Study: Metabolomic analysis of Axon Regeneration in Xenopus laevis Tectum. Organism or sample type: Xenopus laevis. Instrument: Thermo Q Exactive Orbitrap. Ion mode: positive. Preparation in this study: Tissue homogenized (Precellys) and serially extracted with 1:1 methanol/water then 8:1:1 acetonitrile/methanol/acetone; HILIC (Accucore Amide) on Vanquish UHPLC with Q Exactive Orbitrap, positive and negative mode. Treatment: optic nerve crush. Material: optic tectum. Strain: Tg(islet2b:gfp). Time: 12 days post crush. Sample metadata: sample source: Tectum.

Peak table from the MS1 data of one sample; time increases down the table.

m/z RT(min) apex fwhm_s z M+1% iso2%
195.1489 1.97 9.8e4 4 - - -
655.3993 1.97 9.8e4 5 - - -
330.3146 1.97 9.6e4 4 - - -
449.3476 1.97 9.6e4 5 - - -
299.3052 1.97 9.4e4 4 - - -
472.3622 1.97 9.3e4 4 - - -
483.1642 1.97 9.3e4 5 - - -
270.3148 1.97 9.1e4 4 - - -
482.4040 1.97 9.0e4 4 - - -
656.3926 1.97 8.9e4 4 - - -
285.3274 1.97 8.9e4 4 - - -
391.1927 1.97 8.9e4 4 - - -
495.2192 1.97 8.9e4 5 - - -
271.2738 1.97 8.8e4 4 - - -
338.2601 1.97 8.8e4 4 - - -
155.1442 1.97 8.8e4 4 - - -
371.0914 1.97 8.7e4 4 - - -
509.2865 1.97 8.7e4 4 - - -
483.2474 1.97 8.7e4 4 - - -
331.2083 1.97 8.6e4 4 - - -
752.5139 1.97 8.6e4 4 - - -
258.2785 1.97 8.5e4 4 - - -
140.0680 1.97 8.4e4 6 - - -
347.1669 1.97 8.3e4 4 - - -
526.4299 1.97 8.3e4 4 - - -
327.2003 1.97 8.2e4 5 - - -
387.0863 1.97 8.2e4 5 - - -
87.0920 2.02 1.5e5 4 - - -
353.1440 2.11 1.2e6 4 1 29 -
525.2862 2.11 1.1e6 4 1 21 -
263.0880 2.11 1.1e6 4 1 19 -
481.2602 2.11 1.1e6 4 1 21 -
569.3123 2.11 1.1e6 4 1 27 6
613.3384 2.11 1.1e6 5 1 26 -
328.2318 2.11 1.1e6 4 1 15 14
233.2004 2.11 1.0e6 4 1 16 -
177.0878 2.11 9.7e5 3 1 10 -
282.3146 2.11 9.5e5 4 1 21 26
352.1812 2.11 9.2e5 4 1 25 -
277.1039 2.11 8.9e5 4 - - -
118.0862 2.11 8.8e5 4 - - -
203.1748 2.11 8.7e5 3 - - -
205.0788 2.11 8.5e5 4 1 11 -
657.3644 2.11 8.4e5 5 1 31 -
118.1226 2.11 8.4e5 4 - - -
273.1663 2.11 8.3e5 4 1 10 -
79.9901 2.11 8.2e5 4 - - -
388.3923 2.11 8.0e5 4 1 26 -
298.1850 2.11 7.7e5 4 1 13 -
318.2911 2.11 7.7e5 4 1 18 28
576.4085 2.11 7.3e5 5 1 31 5
88.1124 2.11 7.3e5 4 - - -
125.1072 2.11 6.7e5 4 - - -
532.3825 2.11 6.4e5 5 1 37 -
717.3643 2.11 6.4e5 3 1 32 -
566.3435 2.11 6.2e5 4 1 22 19
324.1500 2.11 6.1e5 4 1 17 -
620.4346 2.11 5.9e5 5 1 34 5
372.2578 2.11 5.8e5 4 1 20 -
303.1403 2.11 5.3e5 4 - - -
195.1222 2.11 5.2e5 4 - - -
326.3770 2.11 5.1e5 4 1 21 -
277.1130 2.11 5.1e5 4 1 20 -
610.3695 2.11 5.0e5 5 1 35 36
139.1226 2.11 4.9e5 4 - - -
100.1123 2.11 4.9e5 4 - - -
132.1017 2.11 4.8e5 3 - - -
141.1382 2.11 4.6e5 4 - - -
116.1070 2.11 4.6e5 4 - - -
240.1797 2.11 4.5e5 4 - - -
654.3954 2.11 4.5e5 5 1 34 33
212.1486 2.11 4.5e5 4 - - -
239.1481 2.11 4.2e5 4 - - -
597.3376 2.11 4.0e5 3 1 31 -
664.4605 2.11 4.0e5 5 1 35 -
366.2909 2.11 4.0e5 4 1 25 31
522.3175 2.11 4.0e5 4 1 19 30
198.0971 2.11 4.0e5 4 - - -
91.0544 2.11 3.9e5 5 - - -
228.2679 2.11 3.8e5 4 1 23 -
326.2161 2.11 3.7e5 4 1 16 -
233.0779 2.11 3.6e5 4 - - -
144.9818 2.11 3.6e5 3 - - -
416.2838 2.11 3.5e5 5 1 23 -
215.1248 2.11 3.5e5 4 - - -
342.2109 2.11 3.4e5 4 1 21 -
180.0585 2.11 3.4e5 4 - - -
698.4216 2.11 3.4e5 5 1 39 29
242.2834 2.11 3.4e5 4 - - -
460.3098 2.11 3.3e5 4 1 19 -
641.3635 2.11 3.3e5 4 1 39 -
319.1142 2.11 3.2e5 4 - - -
137.0585 2.11 3.2e5 4 - - -
81.0452 2.11 3.2e5 4 - - -
708.4867 2.11 3.1e5 5 1 33 -
132.0029 2.11 3.1e5 4 - - -
330.3143 2.11 3.1e5 3 1 28 26
208.1173 2.11 3.1e5 4 - - -
414.1463 2.11 3.0e5 4 1 19 -
553.3117 2.11 3.0e5 4 - - -
318.2780 2.11 3.0e5 4 1 23 -
123.0790 2.11 2.9e5 4 - - -
474.2894 2.11 2.9e5 4 1 21 -
155.1441 2.11 2.8e5 6 - - -
337.1452 2.11 2.8e5 4 1 27 -
430.2632 2.11 2.8e5 4 - - -
342.3355 2.11 2.7e5 3 1 29 -
173.0780 2.11 2.7e5 4 - - -
133.0758 2.11 2.7e5 4 - - -
587.2730 2.11 2.7e5 4 1 26 42
196.2054 2.11 2.7e5 5 - - -
631.2990 2.11 2.6e5 3 1 41 -
95.0606 2.11 2.6e5 4 - - -
386.2370 2.11 2.6e5 4 - - -
139.0499 2.11 2.6e5 4 - - -
119.1178 2.11 2.5e5 5 - - -
130.1588 2.11 2.5e5 4 - - -
504.3359 2.11 2.4e5 5 1 23 -
296.2937 2.11 2.4e5 5 - - -
493.3116 2.11 2.4e5 4 - - -
312.2885 2.11 2.3e5 4 - - -
111.0917 2.11 2.3e5 4 - - -
636.4140 2.11 2.3e5 4 1 30 -
509.2857 2.11 2.3e5 4 - - -
182.1898 2.11 2.2e5 4 - - -
283.1740 2.11 2.2e5 4 - - -
314.3042 2.11 2.2e5 4 - - -
119.0840 2.11 2.2e5 4 - - -
270.2782 2.11 2.2e5 4 - - -
548.3621 2.11 2.2e5 5 - - -
451.1923 2.11 2.2e5 4 - - -
592.3879 2.11 2.2e5 5 - - -
308.2421 2.11 2.2e5 5 - - -
313.1975 2.11 2.2e5 4 - - -
153.1382 2.11 2.1e5 3 - - -
685.3897 2.11 2.1e5 4 - - -
444.3302 2.11 2.1e5 4 1 33 -
331.2078 2.11 2.1e5 4 - - -
518.3154 2.11 2.1e5 4 - - -
313.3201 2.11 2.0e5 4 - - -
393.2844 2.11 2.0e5 4 - - -
347.1662 2.11 1.9e5 4 - - -
348.3248 2.11 1.9e5 4 - - -
368.4237 2.11 1.9e5 4 - - -
675.3243 2.11 1.9e5 4 - - -
421.3156 2.11 1.9e5 4 - - -
69.0453 2.11 1.8e5 4 - - -
562.3414 2.11 1.8e5 4 1 38 -
371.0910 2.11 1.8e5 4 - - -
478.2914 2.11 1.7e5 4 - - -
543.2464 2.11 1.7e5 4 - - -
537.3379 2.11 1.7e5 4 1 18 -
114.1277 2.11 1.7e5 4 - - -
123.0552 2.11 1.7e5 4 - - -
495.2183 2.11 1.6e5 4 - - -
527.2727 2.11 1.6e5 4 - - -
340.3199 2.11 1.6e5 8 - - -
483.2465 2.11 1.6e5 4 - - -
742.4475 2.11 1.6e5 5 1 49 44
539.2446 2.11 1.6e5 5 - - -
270.3145 2.11 1.6e5 4 - - -
285.2892 2.11 1.5e5 4 - - -
251.1845 2.11 1.5e5 4 - - -
299.3047 2.11 1.5e5 4 - - -
195.1486 2.11 1.5e5 4 - - -
271.2735 2.11 1.5e5 4 - - -
526.4296 2.11 1.5e5 4 - - -
91.0535 2.11 1.5e5 5 - - -
127.1228 2.11 1.5e5 4 - - -
449.2857 2.11 1.5e5 3 - - -
250.2005 2.11 1.4e5 4 - - -
90.9769 2.11 1.4e5 7 - - -
583.2704 2.11 1.4e5 6 - - -
752.5126 2.11 1.4e5 5 1 30 -
468.3878 2.11 1.4e5 4 - - -
121.9742 2.11 1.3e5 7 - - -
296.2421 2.11 1.3e5 4 - - -
719.3502 2.11 1.3e5 4 - - -
336.2730 2.11 1.3e5 3 - - -
162.1272 2.11 1.3e5 4 - - -
268.2109 2.11 1.3e5 4 - - -
368.3508 2.11 1.3e5 7 - - -
482.4033 2.11 1.3e5 5 - - -
168.0651 2.11 1.3e5 6 - - -
156.0417 2.11 1.3e5 7 - - -
146.9800 2.11 1.3e5 7 - - -
581.3638 2.11 1.2e5 4 - - -
150.1274 2.11 1.2e5 7 - - -
516.3878 2.11 1.2e5 3 - - -
338.2597 2.11 1.2e5 5 - - -
285.3271 2.11 1.1e5 6 - - -
761.3901 2.11 1.1e5 4 - - -
472.3618 2.11 1.1e5 4 - - -
121.0160 2.11 1.1e5 8 - - -
729.4158 2.11 1.1e5 3 - - -
460.2667 2.11 1.1e5 4 - - -
302.2833 2.11 1.1e5 3 - - -
155.1174 2.11 1.1e5 6 - - -
358.3456 2.11 1.1e5 4 - - -
571.2988 2.11 1.1e5 4 - - -
